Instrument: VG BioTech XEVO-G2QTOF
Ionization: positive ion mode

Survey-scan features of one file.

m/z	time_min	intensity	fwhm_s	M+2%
200.995	12.61	3.7e2	7	-
240.160	12.61	3.5e2	5	-
231.096	12.61	2.0e2	6	-
335.204	12.61	1.9e2	8	-
182.188	12.61	1.8e2	10	-
104.106	12.62	3.6e2	11	-
236.956	12.62	2.6e2	4	-
202.177	12.62	2.4e2	7	-
233.077	12.62	1.6e2	14	-
282.911	12.62	1.5e2	10	-
139.965	12.62	1.2e2	4	-
391.282	12.62	1.1e2	11	-
170.098	12.62	1.1e2	5	-
189.964	12.62	1.0e2	3	-
349.183	12.64	2.9e2	12	-
494.819	12.64	1.5e2	4	-
136.021	12.64	1.3e2	7	-
409.171	12.65	1.1e2	5	-
234.966	12.66	3.0e2	6	-
300.900	12.66	1.2e2	5	-
367.185	12.69	2.6e2	10	-
207.162	12.69	2.4e2	4	-
223.992	12.69	1.2e2	4	-
90.007	12.69	1.1e2	4	-
187.126	12.71	1.7e2	6	-
337.209	12.71	1.2e2	6	-
287.887	12.72	3.6e2	8	-
365.175	12.72	2.3e2	6	-
198.148	12.73	1.5e2	7	-
236.146	12.74	1.7e2	6	-
200.998	12.75	2.0e2	6	-
379.154	12.75	1.2e2	7	-
181.984	12.78	3.6e2	6	-
92.005	12.78	2.6e2	4	-
113.103	12.80	3.1e2	4	-
153.958	12.80	2.6e2	4	-
89.008	12.80	2.4e2	5	-
113.515	12.80	2.3e2	5	-
134.041	12.80	1.2e2	6	-
197.000	12.80	1.1e2	7	-
